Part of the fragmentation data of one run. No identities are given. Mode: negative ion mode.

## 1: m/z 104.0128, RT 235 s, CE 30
58.6744 <22>; 59.0138 <30>; 59.1622 <26>; 75.0089 <100>

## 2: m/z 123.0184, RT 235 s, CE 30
59.0138 <100>; 59.2435 <18>; 68.2026 <18>; 97.0300 <24>; 120.3055 <18>

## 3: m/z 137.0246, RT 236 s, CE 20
72.9649 <20>; 93.0347 <78>; 93.0457 <38>; 94.9808 <40>; 137.0247 <100>

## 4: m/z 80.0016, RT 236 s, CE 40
56.4819 <2>; 80.0016 <100>

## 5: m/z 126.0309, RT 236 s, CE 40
55.0304 <14>; 126.0305 <100>

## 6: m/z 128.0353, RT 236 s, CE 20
84.0454 <1>; 128.0354 <100>

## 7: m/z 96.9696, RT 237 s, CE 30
78.9593 <100>; 78.9651 <19>; 96.9698 <57>

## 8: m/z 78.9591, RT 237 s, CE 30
61.1339 <9>; 69.4702 <10>; 78.9590 <100>

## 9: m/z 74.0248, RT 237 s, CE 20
74.0247 <100>

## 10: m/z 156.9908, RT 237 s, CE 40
59.0139 <100>; 112.9226 <5>

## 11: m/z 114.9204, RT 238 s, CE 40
59.0140 <26>; 84.9924 <7>; 114.9203 <100>

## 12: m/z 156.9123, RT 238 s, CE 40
59.0138 <100>; 112.9224 <6>

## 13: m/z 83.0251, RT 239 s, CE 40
68.0015 <7>; 83.0250 <100>

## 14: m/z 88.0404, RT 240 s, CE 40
88.0040 <3>; 88.0404 <100>

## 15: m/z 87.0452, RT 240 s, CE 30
55.2735 <64>; 87.0453 <100>

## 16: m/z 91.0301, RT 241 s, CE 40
50.0037 <28>; 50.3972 <7>; 56.5093 <7>; 58.3397 <6>; 67.5273 <6>; 91.0302 <100>

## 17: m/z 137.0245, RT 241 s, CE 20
65.9990 <15>; 66.0100 <14>; 93.0348 <76>; 93.0460 <66>; 137.0246 <100>

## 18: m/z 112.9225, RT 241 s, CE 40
68.9957 <100>; 85.0294 <3>; 112.9225 <10>

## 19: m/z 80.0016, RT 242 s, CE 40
54.1244 <2>; 54.6015 <3>; 73.5935 <2>; 80.0016 <100>

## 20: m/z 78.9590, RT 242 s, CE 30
62.3170 <10>; 71.6431 <10>; 78.9591 <100>

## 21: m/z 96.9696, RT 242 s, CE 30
78.9590 <100>; 96.9697 <51>

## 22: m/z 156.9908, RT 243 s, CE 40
59.0139 <100>; 112.9226 <14>

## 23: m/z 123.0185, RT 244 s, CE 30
67.6160 <4>; 75.5412 <4>; 79.9573 <100>; 94.0299 <17>; 106.9805 <5>

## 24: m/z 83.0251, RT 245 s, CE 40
74.5500 <4>; 83.0251 <100>

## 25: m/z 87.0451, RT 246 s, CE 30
65.7864 <3>; 87.0452 <100>

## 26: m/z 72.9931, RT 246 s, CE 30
72.9931 <54>; 73.0295 <100>

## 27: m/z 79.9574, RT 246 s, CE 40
61.9885 <1>; 79.9574 <100>

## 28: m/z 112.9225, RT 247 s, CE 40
68.9958 <100>; 85.0297 <3>; 112.9225 <8>

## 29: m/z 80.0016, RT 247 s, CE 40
79.9574 <100>; 80.0017 <2>

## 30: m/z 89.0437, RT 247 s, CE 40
59.0139 <3>; 71.0139 <3>; 87.0085 <1>; 89.0437 <100>

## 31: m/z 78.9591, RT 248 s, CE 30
71.0525 <12>; 78.9592 <100>

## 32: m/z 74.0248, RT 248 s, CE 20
74.0248 <100>

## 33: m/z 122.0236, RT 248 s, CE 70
66.0098 <14>; 67.0178 <20>; 79.9575 <100>; 81.9533 <25>; 97.9465 <12>; 122.0244 <23>

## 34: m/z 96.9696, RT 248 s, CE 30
60.9935 <34>; 78.9592 <100>; 78.9655 <32>; 96.9697 <77>

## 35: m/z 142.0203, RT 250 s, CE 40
59.0139 <100>; 60.0172 <13>; 61.0181 <99>; 61.9885 <1>

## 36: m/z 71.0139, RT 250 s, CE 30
69.4161 <15>; 71.0140 <100>

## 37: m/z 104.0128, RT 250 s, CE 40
71.1180 <5>; 73.9103 <5>; 74.4429 <5>; 84.0568 <5>; 91.3346 <5>; 104.0129 <100>

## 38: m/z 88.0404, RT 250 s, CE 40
88.0404 <100>; 88.0622 <1>

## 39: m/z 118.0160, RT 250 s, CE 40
72.0092 <4>; 74.0248 <100>; 118.0156 <1>

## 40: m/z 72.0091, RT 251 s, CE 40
64.5133 <3>; 72.0092 <100>

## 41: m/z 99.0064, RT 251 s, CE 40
53.7975 <3>; 54.9272 <3>; 57.4590 <3>; 58.0923 <3>; 58.2345 <3>; 59.0139 <100>

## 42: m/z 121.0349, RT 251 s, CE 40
66.9232 <11>; 93.0211 <13>; 94.0175 <11>; 94.0243 <22>; 121.0373 <100>

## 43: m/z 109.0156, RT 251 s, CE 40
66.0102 <10>; 109.0157 <100>

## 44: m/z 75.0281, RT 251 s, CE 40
55.8802 <34>; 75.0283 <100>

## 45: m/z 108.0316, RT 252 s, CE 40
66.0098 <80>; 108.0316 <100>

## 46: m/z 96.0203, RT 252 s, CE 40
78.4935 <8>; 96.0204 <100>

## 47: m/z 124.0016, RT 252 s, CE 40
59.0138 <4>; 79.9574 <100>; 80.8964 <3>; 94.0300 <4>; 106.9810 <3>

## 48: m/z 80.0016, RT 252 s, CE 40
50.3021 <13>; 57.5106 <14>; 58.1811 <12>; 60.6444 <13>; 80.0017 <100>

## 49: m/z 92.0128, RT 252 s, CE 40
63.3276 <22>; 65.0146 <100>; 66.0099 <89>

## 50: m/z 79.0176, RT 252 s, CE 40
50.2096 <12>; 51.0230 <11>; 54.2336 <9>; 79.0177 <100>

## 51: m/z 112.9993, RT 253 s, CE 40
68.9958 <100>; 70.9502 <6>

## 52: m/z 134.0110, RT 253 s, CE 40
66.0098 <87>; 92.0248 <12>; 107.0142 <12>; 107.0239 <38>; 107.0363 <71>; 134.0113 <100>

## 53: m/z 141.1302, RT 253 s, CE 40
59.0138 <100>

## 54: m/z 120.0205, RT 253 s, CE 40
66.0098 <11>; 74.0248 <2>; 76.0290 <4>; 93.0207 <100>

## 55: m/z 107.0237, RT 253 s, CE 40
101.0899 <36>; 107.0240 <100>

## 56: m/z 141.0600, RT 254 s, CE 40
59.0138 <100>

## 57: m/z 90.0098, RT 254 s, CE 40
61.3110 <12>; 65.8535 <12>; 86.8334 <11>; 90.0098 <100>

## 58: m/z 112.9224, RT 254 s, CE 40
68.9959 <100>; 82.0711 <5>; 104.0476 <5>; 112.9227 <24>

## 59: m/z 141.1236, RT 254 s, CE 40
59.0139 <100>

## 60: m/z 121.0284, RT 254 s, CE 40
92.0269 <21>; 93.0206 <30>; 94.0177 <36>; 94.0244 <67>; 118.1431 <18>; 121.0283 <100>

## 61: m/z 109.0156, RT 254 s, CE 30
51.5279 <100>

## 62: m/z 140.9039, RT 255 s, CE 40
59.0139 <100>

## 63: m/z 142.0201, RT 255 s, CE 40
59.0139 <100>; 60.0172 <13>; 61.0181 <100>

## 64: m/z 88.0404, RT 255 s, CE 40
88.0404 <100>; 88.0630 <1>

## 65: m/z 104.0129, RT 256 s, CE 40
50.9497 <5>; 52.5020 <5>; 56.9746 <6>; 79.5383 <5>; 87.5371 <6>; 95.6835 <5>; 104.0129 <100>

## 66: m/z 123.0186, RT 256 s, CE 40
93.8732 <15>; 98.8674 <16>; 101.0336 <18>; 117.0075 <16>; 123.0193 <100>

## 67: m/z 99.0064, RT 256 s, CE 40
54.2754 <24>; 55.0193 <22>; 58.6651 <23>; 59.0141 <100>; 69.7022 <22>; 69.7140 <25>; 73.0297 <42>; 84.6602 <23>; 92.4179 <26>

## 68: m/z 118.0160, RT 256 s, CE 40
72.0092 <6>; 74.0248 <100>; 90.0099 <2>; 118.0160 <6>

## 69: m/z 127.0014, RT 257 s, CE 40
59.0140 <100>; 74.0251 <3>; 127.0012 <3>

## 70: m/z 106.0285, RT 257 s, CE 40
54.4532 <27>; 65.0147 <20>; 106.0287 <100>

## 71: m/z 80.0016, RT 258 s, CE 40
55.7285 <17>; 80.0016 <100>

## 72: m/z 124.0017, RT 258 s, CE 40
59.0136 <7>; 72.9900 <5>; 79.9575 <100>; 94.0298 <6>

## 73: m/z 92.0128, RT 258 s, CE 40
65.0145 <100>; 66.0098 <81>; 70.1387 <19>

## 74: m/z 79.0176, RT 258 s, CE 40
64.3757 <9>; 65.8886 <11>; 79.0175 <100>

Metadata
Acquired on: Thermo Orbitrap Exploris 120
Sample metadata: run type: pooled QC; material: Tumor cells; chromatography: HILIC; Atlantis Premier BEH Z-HILIC Column (2.1 × 100 mm, 1.7 μm)
Study: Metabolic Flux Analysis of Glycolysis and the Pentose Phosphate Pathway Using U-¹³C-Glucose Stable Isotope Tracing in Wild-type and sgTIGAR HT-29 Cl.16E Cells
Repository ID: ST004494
